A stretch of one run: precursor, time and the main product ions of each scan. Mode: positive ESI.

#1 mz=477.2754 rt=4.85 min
256.2390 100; 257.2419 24; 477.2747 21; 120.0806 10; 381.2860 9; 441.7554 6; 382.2865 5; 258.2441 5; 433.2468 4; 197.1276 4
254.2579 4

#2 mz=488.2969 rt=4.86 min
284.2693 100; 136.0754 46; 409.3154 33; 285.2725 15; 282.2890 13; 410.3189 11; 197.1284 11; 391.3043 10; 256.2372 10; 205.1626 8
235.1427 8; 308.2692 8; 182.1598 7; 480.3897 7; 325.2953 6; 241.2014 5; 326.2836 5; 267.2436 5

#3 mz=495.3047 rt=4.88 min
284.2685 100; 136.0755 35; 409.3170 34; 285.2726 19; 197.1286 12; 200.1025 11; 282.2917 11; 391.3038 9; 256.2351 9; 235.1445 8
410.3175 8; 237.1258 7; 480.3893 7; 119.0807 7; 182.1586 6; 205.1631 6; 159.0898 5; 325.2949 5

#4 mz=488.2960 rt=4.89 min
284.2697 100; 136.0762 72; 409.3149 61; 285.2713 38; 182.1590 30; 282.2878 28; 197.1295 25; 256.2393 21; 205.1630 20; 308.2690 17
410.3213 17; 391.3035 16; 137.0798 15; 216.0961 13; 235.1462 12; 155.1170 11; 480.3906 11; 170.0455 11

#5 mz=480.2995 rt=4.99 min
256.2382 100; 381.2846 43; 120.0811 32; 257.2408 19; 200.1022 15; 254.2587 12; 382.2879 9; 211.1443 9; 201.0863 8; 363.2762 7
466.3717 7; 169.1332 7; 86.0969 7; 177.1492 7; 233.1653 7; 280.2373 6; 168.1428 6; 191.1459 6

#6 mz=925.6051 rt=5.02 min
925.6065 100; 284.2683 31; 285.2713 6; 907.5906 3; 908.5974 2; 225.1207 2; 642.3466 2; 230.1137 2; 360.1924 2; 284.3152 1
491.3581 1

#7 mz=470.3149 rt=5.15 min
284.2691 100; 409.3156 38; 285.2700 17; 200.1022 16; 410.3183 16; 391.3045 11; 282.2885 10; 86.0970 8; 185.1647 8; 308.2694 7
182.1611 7; 211.1450 7; 205.1607 7; 201.0871 7; 191.1672 6; 230.1132 6; 325.2938 6; 343.3060 6

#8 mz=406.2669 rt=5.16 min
406.2659 100; 264.1312 16; 246.1226 7; 229.0600 6; 222.1214 5; 280.1445 3; 110.0723 3; 257.0509 3; 247.1213 3; 84.0881 3
212.0543 3; 178.1347 3; 355.2598 3; 211.0445 3; 187.0839 2; 277.1482 2; 341.1371 2; 213.0658 2

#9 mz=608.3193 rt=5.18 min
105.0335 100; 197.1328 70; 157.1006 46; 185.1346 45; 339.1913 43; 180.0654 42; 229.1546 40; 159.1167 37; 237.1624 34; 162.0556 32
169.1026 31; 351.2292 31; 173.1311 30; 183.1151 30; 106.0364 29; 167.0725 27; 209.1299 27; 107.0861 26

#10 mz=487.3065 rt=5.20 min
284.2689 100; 409.3159 36; 120.0810 26; 285.2715 22; 197.1279 14; 200.1037 12; 410.3160 12; 219.1490 10; 282.2885 10; 480.3868 9
205.1625 8; 391.3036 8; 201.0887 8; 325.2933 7; 182.1606 7; 247.1417 6; 241.0824 6; 221.1297 5

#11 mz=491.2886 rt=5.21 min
284.2690 100; 491.2880 41; 285.2721 22; 455.7681 16; 110.0726 8; 456.2773 8; 155.1168 8; 120.0801 8; 286.2787 7; 391.3053 7
433.7642 7; 447.7558 6; 446.7668 6; 267.2365 6; 409.3133 6; 197.1316 6; 325.2931 5; 147.1176 5

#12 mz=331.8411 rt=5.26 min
130.0642 100; 170.0592 56; 142.0630 24; 159.0885 18; 156.1016 13; 115.0522 13; 131.0676 12; 321.6734 11; 220.1013 11; 252.1236 11
267.1267 10; 169.0642 10; 192.0870 10; 262.1448 10; 305.1657 10; 132.0805 10; 281.1558 10; 117.0549 10

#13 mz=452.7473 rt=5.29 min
280.1419 100; 296.1016 95; 130.0636 56; 212.0821 41; 159.0925 40; 297.1050 40; 213.0679 39; 281.1461 38; 271.1419 35; 110.0706 34
316.1280 30; 270.1553 29; 120.0804 26; 287.1407 22; 450.1674 21; 185.0717 21; 287.1617 20; 84.0808 20

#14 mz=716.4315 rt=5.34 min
360.1895 100; 268.2244 68; 263.1374 68; 310.1915 62; 205.0968 57; 716.4327 54; 240.2319 49; 697.3716 46; 449.2109 37; 188.0695 33
229.1344 31; 698.3763 28; 368.2880 27; 361.1901 27; 349.1493 26; 338.1881 25; 159.0900 24; 209.1257 18

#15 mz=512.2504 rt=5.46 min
280.1436 100; 281.1449 19; 308.1379 18; 212.0829 11; 185.0737 8; 213.0644 7; 309.1438 7; 262.1339 6; 195.0550 4; 282.1464 4

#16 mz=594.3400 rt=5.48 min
105.0333 100; 122.0589 40; 211.1453 17; 197.1325 16; 183.1150 15; 171.1171 14; 124.0771 14; 218.1161 14; 131.0858 12; 125.0597 12
246.1076 12; 341.2146 11; 213.1207 10; 106.0723 10; 200.1090 10; 173.1313 10; 324.1981 10; 240.1857 10

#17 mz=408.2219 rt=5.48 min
266.1286 100; 185.0719 25; 267.1326 24; 195.0545 20; 213.0651 18; 248.1192 14; 167.0604 10; 294.1258 5; 249.1226 5; 268.1331 4

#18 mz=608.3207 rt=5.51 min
105.0329 100; 285.2421 17; 185.1333 13; 178.0826 12; 121.0693 12; 157.1020 11; 251.1767 10; 504.2649 10; 132.0812 9; 225.1610 9
93.0672 8; 228.1016 8; 240.0989 8; 106.0337 7; 203.1066 7; 244.1012 7; 119.0861 7; 159.1146 7

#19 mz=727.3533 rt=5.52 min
374.1602 100; 183.1496 57; 211.1436 51; 402.1543 49; 326.2051 33; 375.1620 23; 403.1572 12; 307.0832 11; 116.0707 11; 229.1532 10
376.1631 9; 212.1470 9; 499.2022 9; 184.1506 6; 289.0714 5; 500.2111 5; 327.2086 5; 612.2809 4

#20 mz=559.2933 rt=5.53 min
324.1947 100; 143.0807 78; 188.0694 68; 130.0648 52; 191.0827 50; 341.2190 47; 217.0985 31; 325.1982 30; 144.0811 30; 205.0972 24
200.0725 21; 219.0786 20; 104.0519 18; 336.1466 17; 266.1898 16; 158.0974 15; 170.0972 14; 202.0832 12

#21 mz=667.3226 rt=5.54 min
264.1128 100; 292.1078 90; 293.1102 20; 265.1153 14; 213.0656 6

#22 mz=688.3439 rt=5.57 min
335.1495 100; 183.1488 68; 363.1440 64; 211.1441 59; 268.0713 26; 336.1522 25; 326.2058 22; 116.0706 15; 364.1468 13; 250.0607 12
460.1966 12; 229.1541 11; 184.1521 10; 212.1471 8; 269.0742 6; 327.2079 6; 461.1983 5

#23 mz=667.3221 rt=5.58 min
264.1124 100; 292.1073 80; 265.1152 19; 293.1103 16; 664.3766 10; 360.1888 7; 185.0711 6; 213.0652 6

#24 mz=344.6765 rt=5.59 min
335.1487 100; 268.0710 78; 105.0337 46; 116.0695 34; 250.0614 33; 110.0711 19; 267.0840 19; 336.1540 18; 269.0715 8; 222.0627 6
122.0723 5; 279.0834 5; 251.0664 5; 137.1310 5; 341.1926 5; 264.0963 5; 264.1228 5; 244.1599 4

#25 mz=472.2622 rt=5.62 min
188.0704 100; 324.1943 71; 205.0955 47; 130.0650 43; 144.0816 41; 217.0953 27; 104.0525 27; 200.0707 25; 266.1884 20; 189.0742 17
325.1982 16; 146.0596 16; 341.2205 16; 159.0898 13; 158.0958 12; 131.0683 11; 206.0985 11; 145.0822 10

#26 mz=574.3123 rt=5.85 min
105.0344 100; 173.1307 23; 221.1346 21; 183.1146 18; 134.0626 18; 171.1158 17; 159.1134 15; 143.0702 14; 211.1449 14; 105.0688 14
297.1793 13; 185.1303 13; 151.0738 13; 287.1877 12; 244.0986 12; 225.1243 12; 240.1041 11; 169.0975 11

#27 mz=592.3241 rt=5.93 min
105.0327 100; 244.0927 35; 183.1149 24; 84.0425 22; 207.1135 20; 185.1322 18; 197.1299 16; 147.1141 15; 229.1545 15; 269.1441 15
355.2119 14; 131.0933 14; 155.0784 14; 337.2248 14; 145.0109 13; 437.1862 12; 148.0861 12; 200.1422 12

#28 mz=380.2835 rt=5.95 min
110.0713 100; 156.0770 91; 380.2795 31; 157.0798 21; 279.1660 20; 319.0432 16; 326.2002 16; 348.6898 15; 327.9401 14; 109.1000 14
145.9723 14; 211.9564 14; 83.0577 13; 161.8202 13; 217.1417 13; 313.9638 13; 84.0808 13; 122.0644 13

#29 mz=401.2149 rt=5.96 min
335.1495 100; 336.1485 30; 105.0331 29; 363.1495 28; 231.1262 27; 268.0717 27; 229.1507 26; 84.0771 18; 114.9610 17; 397.9652 17
115.9590 17; 165.0245 17; 337.1579 17; 76.9399 16; 380.0189 16; 133.9680 16; 84.0498 15; 116.9754 15

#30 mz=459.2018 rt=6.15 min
266.1279 100; 267.1331 23; 185.0694 19; 213.0642 18; 294.1251 16; 248.1172 15; 195.0581 12; 266.1687 8; 167.0613 7; 105.0718 6
249.1069 6; 157.0939 5; 242.1269 5; 120.0816 4; 299.2529 4; 214.0641 4; 428.2197 4; 156.0828 4

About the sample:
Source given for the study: environmental samples
Instrument: maXis
Preparation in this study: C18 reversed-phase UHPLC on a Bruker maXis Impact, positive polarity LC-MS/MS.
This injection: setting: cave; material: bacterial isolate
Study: Cave Bacteria Metabolic Profiling
